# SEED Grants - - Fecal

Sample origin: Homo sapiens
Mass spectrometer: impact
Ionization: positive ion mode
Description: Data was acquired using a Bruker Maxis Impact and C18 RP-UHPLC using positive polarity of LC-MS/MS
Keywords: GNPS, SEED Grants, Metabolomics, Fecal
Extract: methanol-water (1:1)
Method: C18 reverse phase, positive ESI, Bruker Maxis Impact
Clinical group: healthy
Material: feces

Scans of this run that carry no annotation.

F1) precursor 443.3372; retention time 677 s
158.9640 48
315.1015 43
441.3177 54
443.3383 999

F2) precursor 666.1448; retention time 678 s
117.0924 412
226.9531 863
313.2025 426
351.2281 605
380.2473 689
389.2542 999
409.2690 901
409.7720 515
438.2932 772
438.7924 446
447.2965 993
467.3130 744
467.8182 419
496.3377 545
505.3377 956
525.3531 491
563.3817 833
621.4197 601
662.5527 440
663.4658 970
664.4722 508

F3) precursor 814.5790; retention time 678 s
173.1550 8
216.9265 5
226.9528 12
270.9786 6
667.4630 7
667.7944 7
814.5800 999

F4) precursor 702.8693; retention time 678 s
90.9765 77
158.9653 195
226.9533 999
227.9553 26
265.9632 31
294.9393 68
362.9267 139
430.9202 63
667.4598 135
667.7983 190
668.1298 107
668.4717 54
668.7976 16
676.8022 13
677.1290 31
677.4611 15
682.4575 13
699.4906 18
700.8059 22
701.1401 23

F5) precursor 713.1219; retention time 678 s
158.9642 14
226.9541 33
243.9455 12
265.9675 19
401.2371 23
666.7946 11
667.1363 12
667.4625 994
667.6140 13
667.6514 12
667.7958 999
667.9313 18
668.1315 698
668.2448 13
668.3770 12
668.4634 334
668.8008 133
669.1406 30
686.1356 15
686.4750 15
686.8109 28
687.1472 38
687.4739 20
709.4838 11
710.1439 26
710.4827 37
710.8149 307
710.9196 11
710.9874 13
711.0670 14
711.1547 342
711.4858 208
711.5814 69

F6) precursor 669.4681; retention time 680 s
667.4608 912
667.7954 999

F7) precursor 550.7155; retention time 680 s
158.9666 50
226.9580 42
547.3869 33
550.7162 999

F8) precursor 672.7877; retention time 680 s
129.9877 57
158.9666 52
197.9759 20
226.9531 110
265.9255 18
265.9640 150
333.9589 16
401.9399 27
648.1144 58
648.4454 43
648.7838 37
649.1168 20
667.4550 31
667.8011 49
668.1246 92
668.4662 188
668.8010 241
669.1309 999
669.4680 500
669.8042 149
670.1422 29
670.4215 18
670.4849 19
672.7917 340

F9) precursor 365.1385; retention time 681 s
90.9780 999
158.9653 764
226.9523 393
243.1019 58
365.1392 554

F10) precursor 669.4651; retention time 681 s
667.4608 903
667.7955 999

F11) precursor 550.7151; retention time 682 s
129.9875 34
158.9633 36
175.9561 38
218.9258 34
226.9553 32
550.7172 999

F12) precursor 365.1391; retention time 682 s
90.9773 999
91.9823 30
158.9653 585
226.9531 303
243.0995 44
365.1389 430

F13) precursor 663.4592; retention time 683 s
117.0918 481
157.1034 224
175.1341 234
186.1267 271
313.2009 270
331.2117 273
351.2255 356
371.2440 302
380.2504 641
380.7508 301
389.2533 701
409.2701 738
409.7726 460
438.2914 999
438.7937 431
439.2955 229
447.2957 766
467.3141 887
467.8156 395
495.2687 771
496.2746 328
496.3332 797
496.8375 422
505.3392 471
525.3537 440
525.8569 272
551.3315 558
552.3365 229
554.3732 280
563.3796 306
583.4011 245
607.3957 354
621.4233 422
663.4671 631

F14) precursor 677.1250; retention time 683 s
90.9781 47
115.0748 22
129.9880 93
135.0040 23
158.9649 95
197.9730 24
226.9533 166
265.9650 269
365.1404 54
380.2551 26
387.2390 22
439.2114 24
495.2670 144
496.2696 42
525.8579 27
551.3323 199
552.3405 54
607.3953 158
608.3983 37
661.4640 29
661.7933 52
662.1328 38
663.4601 81
664.4645 37
673.4556 41
673.9734 27
674.9821 24
675.5064 36
677.1307 999

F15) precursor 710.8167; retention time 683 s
129.9865 16
158.9647 27
226.9527 45
265.9619 22
301.9061 13
365.1414 19
474.2962 14
495.2767 25
641.4578 12
663.4683 13
667.2673 14
667.4623 921
667.6180 15
667.7958 999
668.0415 22
668.1320 665
668.3628 12
668.4639 213
668.6116 13
668.7964 64
669.1407 23
686.1379 293
686.4714 381
686.8078 483
687.1421 358
687.4771 215
687.8086 109
688.1494 45
688.4853 30
707.4940 76
708.5055 67
710.8163 296

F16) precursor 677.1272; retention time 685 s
90.9781 38
115.0771 22
117.0925 25
129.9880 70
135.0028 21
158.9651 80
197.9753 25
200.9527 30
226.9527 158
265.9651 225
270.9807 27
337.1090 39
365.1392 107
366.1416 23
379.2382 28
409.2711 19
437.2868 21
438.2986 23
438.7927 20
447.2908 25
448.3147 25
466.3073 25
467.3111 44
495.2724 43
495.3325 18
496.3456 20
551.3306 53
607.3920 19
661.4660 34
661.7907 21
662.4592 22
663.4628 25
673.4607 28
674.4739 20
675.5210 31
677.1287 999

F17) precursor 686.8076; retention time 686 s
226.9528 14
447.2922 7
667.4628 521
667.5715 5
667.6447 6
667.7968 534
667.8824 6
668.0190 6
668.1320 291
668.4650 115
668.8015 35
669.1337 6
686.8085 999

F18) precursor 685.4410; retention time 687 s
226.9529 47
389.2556 23
409.2704 22
438.2953 19
438.7905 21
467.3168 22
496.8400 19
667.3503 18
667.4620 999
667.6074 17
667.7958 718
668.1304 309
668.4652 64
668.8132 23
679.4620 19
683.4354 23
683.9242 23
685.4412 504

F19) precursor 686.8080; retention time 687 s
226.9521 6
380.2529 6
667.4608 231
667.7962 221
668.1296 122
668.4645 55
668.8016 11
686.8084 999

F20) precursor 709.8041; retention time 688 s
158.9642 12
226.9534 48
265.9663 13
365.1391 37
667.4601 181
667.7961 189
668.1284 102
668.4645 35
668.7984 12
686.1368 223
686.4681 218
686.8088 979
686.9624 12
686.9986 16
687.0464 22
687.1427 999
687.3150 14
687.4757 692
687.6927 11
687.8116 343
687.9179 13
688.1456 111
688.4830 34
706.5711 16
707.4945 85

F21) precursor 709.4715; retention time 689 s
158.9663 15
226.9509 30
265.9657 11
365.1373 32
667.4599 78
667.7972 71
668.1306 39
668.4586 23
686.1355 131
686.4714 113
686.8083 879
686.9647 15
687.0192 12
687.1425 999
687.2964 12
687.3434 15
687.4767 614
687.8119 300
688.1466 117
688.4861 26
706.1439 10
707.4973 49

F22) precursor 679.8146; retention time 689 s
117.0919 71
157.1095 60
158.9673 53
226.9513 75
270.9800 42
313.2079 53
337.1077 138
338.1108 40
351.2281 102
365.1382 255
366.1428 40
371.2431 49
371.7448 45
380.2490 94
380.7514 40
389.2549 114
409.2697 152
409.7725 67
438.2914 146
438.7938 79
447.2996 86
467.3125 119
467.8123 63
496.3332 127
496.8361 87
505.3311 47
525.3557 54
525.8604 40
583.3931 48
621.4218 52
676.7942 999
677.1274 970
677.4630 763
677.5317 38
677.7934 300
678.1317 142

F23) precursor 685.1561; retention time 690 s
117.0918 148
175.1343 119
226.9526 228
380.2517 183
380.7479 108
389.2504 148
409.2715 126
438.2892 250
447.2912 140
467.3098 197
467.8150 113
496.3326 199
505.3398 153
563.3770 124
667.4604 999
667.7943 864
668.1259 269
679.4665 158

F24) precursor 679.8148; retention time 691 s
117.0907 127
158.9670 85
186.1232 69
226.9474 76
233.1740 90
313.2091 106
331.2079 66
337.1045 134
351.2273 79
365.1375 363
366.1437 64
380.2480 133
380.7520 106
389.2521 189
408.2605 71
409.2708 260
429.2819 69
438.2915 328
438.7961 187
439.3033 65
447.2957 188
448.3035 64
467.3141 245
496.3349 178
496.8329 108
505.3412 117
525.3535 171
525.8524 105
563.3794 84
574.3928 74
583.3951 83
676.7934 999
677.1265 963
677.4645 739
677.7976 281
678.1341 95

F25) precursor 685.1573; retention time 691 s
380.2514 258
389.2568 256
409.2708 268
409.7694 242
438.2883 361
438.7934 218
447.2982 350
467.3145 342
467.8231 239
496.3361 337
496.8375 246
505.3357 285
525.3508 270
563.3813 232
621.4185 267
667.4577 999
667.7968 501
668.1329 255
679.4581 366
683.4218 196

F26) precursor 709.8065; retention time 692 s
365.1361 10
667.4623 11
667.7941 12
686.1381 33
686.4705 36
686.8077 872
686.9478 13
687.0161 11
687.1431 999
687.2756 12
687.4780 666
687.8117 319
688.1463 111
688.4762 37
707.4949 26

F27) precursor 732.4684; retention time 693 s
90.9767 18
129.9907 23
158.9649 77
216.9259 26
226.9515 192
265.9626 55
362.9300 18
664.4693 13
667.4592 13
686.1393 37
686.4666 15
686.5517 15
686.6991 16
686.8073 949
686.9409 18
687.0021 22
687.1413 999
687.2964 22
687.4784 667
687.7261 16
687.8115 247
688.1418 90
688.4765 44
705.4896 13
705.8221 22
706.1469 16
706.4731 19
710.8109 15
711.1519 33
715.8898 14
729.4949 54
729.8238 47
730.1632 253
730.4973 241
730.6876 15
730.8309 174

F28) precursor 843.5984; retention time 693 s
90.9776 12
158.9654 28
226.9527 123
227.9582 11
265.9641 45
294.9433 11
362.9298 21
363.9299 10
420.8887 11
430.9186 17
686.8074 23
687.1429 38
687.4764 17
687.8163 21
814.5775 14
840.5867 19
840.6613 12
840.8379 12
843.5986 999

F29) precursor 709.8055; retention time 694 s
686.1351 22
686.4705 25
686.8093 827
686.9795 12
687.1440 999
687.4780 616
687.8119 288
688.1442 104
688.4843 35
706.1526 12
706.4848 12
707.4958 19

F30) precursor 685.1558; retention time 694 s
117.0913 480
186.1255 421
380.2475 665
380.7506 469
389.2556 425
409.2683 746
409.7732 392
438.2910 999
438.7884 542
447.2929 913
467.3137 716
467.8171 491
496.3365 625
496.8434 413
505.3370 499
525.3572 704
525.8578 538
554.3780 438
563.3771 802
621.4257 755
667.4591 425
679.4664 874
680.4703 490
